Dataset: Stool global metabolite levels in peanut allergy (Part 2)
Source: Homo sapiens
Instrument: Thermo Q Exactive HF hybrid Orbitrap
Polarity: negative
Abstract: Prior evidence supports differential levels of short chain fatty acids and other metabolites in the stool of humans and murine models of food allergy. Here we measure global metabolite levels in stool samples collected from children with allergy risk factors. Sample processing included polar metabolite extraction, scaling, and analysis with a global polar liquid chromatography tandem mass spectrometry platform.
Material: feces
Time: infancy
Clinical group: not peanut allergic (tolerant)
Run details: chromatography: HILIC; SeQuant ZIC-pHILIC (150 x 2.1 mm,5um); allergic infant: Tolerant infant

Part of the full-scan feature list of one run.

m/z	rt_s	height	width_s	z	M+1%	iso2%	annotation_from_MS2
479.1074	486	3.4e5	11	1	16	-
146.0450	489	4.2e6	18	1	2	-
181.0501	491	7.6e6	16	1	6	-
339.0933	491	2.8e6	13	1	9	1	C12H19O11-
138.0189	491	7.2e5	13	-	-	-
229.0351	491	3.1e5	16	1	10	-
135.0444	494	5.2e5	13	1	6	-
119.0341	494	3.5e5	13	-	-	-
148.0430	495	1.3e7	15	1	1	3
159.0768	495	9.8e6	15	1	3	-
124.9904	495	6.3e6	14	1	1	2
116.0707	495	1.3e6	17	1	2	-
203.0822	496	5.7e6	17	1	7	-
154.0570	496	5.4e5	15	-	-	-
185.0216	503	3.1e5	13	-	-	-
217.1079	504	1.1e6	13	1	6	-
260.0775	508	3.5e5	15	1	9	-
189.0876	509	3.1e6	20	1	4	-
71.0127	509	3.6e5	22	-	-	-
283.0783	511	6.4e5	19	1	7	-
187.0608	511	2.9e5	13	-	-	-
171.0657	512	3.4e5	12	1	10	-
75.0077	513	9.3e5	12	-	-	-
341.1213	513	3.4e5	15	1	12	-
170.9962	515	3.1e6	13	1	1	2
137.0601	516	4.1e5	12	1	7	-
150.9923	517	3.2e5	14	1	5	-
151.0254	519	3.1e7	17	1	5	-
145.0612	519	6.9e5	14	1	5	-
173.0076	519	3.5e5	15	-	-	-
188.0672	520	1.4e6	13	1	4	-
93.0440	520	1.0e6	13	-	-	-
303.0594	520	4.4e5	15	-	-	-
214.0215	520	3.7e5	19	1	7	-
333.0956	520	2.9e5	15	1	10	-
187.0971	521	2.7e6	13	1	6	-
179.0556	521	2.7e6	20	1	3	-
193.0713	523	2.7e6	22	1	5	-
171.0518	523	4.3e5	13	1	2	8
219.0985	528	9.7e5	27	-	-	-
91.0390	528	3.3e5	12	-	-	-
197.0122	533	1.8e6	13	1	3	1
159.0658	533	3.4e5	13	-	-	-
91.0390	537	3.0e5	18	-	-	-
163.0606	538	9.2e5	11	1	3	-
283.0687	538	6.2e5	15	-	-	-
144.9748	540	3.7e5	200	-	-	-
128.0709	541	5.2e5	14	-	-	-
116.0478	544	3.1e5	15	1	3	-
116.0707	547	2.8e7	18	1	5	-
191.0557	548	3.3e5	28	1	7	-
122.0847	550	4.2e5	15	-	-	-
116.0930	550	3.5e5	14	1	3	-
227.0229	551	2.8e6	18	1	3	2
216.0875	551	2.1e6	12	1	5	-
215.1398	551	1.1e6	15	1	8	-
105.0183	553	1.0e7	13	1	1	-
149.0449	553	8.3e5	15	1	3	4
290.0882	553	5.5e5	20	1	11	-
131.0453	554	2.4e6	12	1	2	-
88.0393	554	2.2e6	14	-	-	-
145.0612	554	5.9e5	15	-	-	-
258.1822	554	4.7e5	23	1	12	-
323.0982	554	3.8e5	42	-	-	-
155.0013	554	3.3e5	14	-	-	-
215.0558	556	4.1e5	15	1	8	-
259.1300	559	2.5e6	28	1	7	-
159.0655	562	2.8e6	15	1	4	-
114.0550	565	3.0e6	16	1	2	-
209.0663	565	8.4e5	13	1	4	-
216.0986	565	6.0e5	16	1	5	-
187.1083	568	2.9e5	15	-	-	-
179.0556	569	1.1e7	22	1	5	1
251.0773	570	3.8e6	13	1	5	-
182.9963	570	1.9e6	18	1	3	2
190.0716	570	5.8e5	11	1	5	-
293.0697	570	4.1e5	19	2	20	-
205.0826	572	1.4e6	17	1	5	-
185.0120	572	1.3e6	11	1	3	2
151.0605	572	7.6e5	13	1	3	-
587.1467	572	5.7e5	15	1	22	6
202.0482	572	4.4e5	17	-	-	-
205.0350	574	2.2e6	12	1	4	1
190.0933	574	7.3e5	15	-	-	-
180.0660	575	1.5e7	16	1	9	-
175.0719	575	1.2e6	35	1	4	-
135.0290	577	2.3e6	11	1	2	-
245.1142	577	1.0e6	31	1	7	3
202.0717	578	3.3e6	13	1	5	-
173.0815	581	8.0e5	12	1	5	-
289.1406	584	1.1e6	13	1	10	1
177.0399	587	4.6e7	16	1	7	1
355.0885	587	4.8e6	11	1	7	2	C12H19O12-
159.0291	587	3.8e6	14	1	3	1
167.0206	587	4.6e5	13	1	2	-
147.0293	587	4.4e5	12	-	-	-
363.0738	587	3.3e5	12	1	15	-
85.0284	587	3.2e5	16	-	-	-
398.1305	588	1.7e6	15	1	12	2
129.0185	588	4.1e5	14	-	-	-
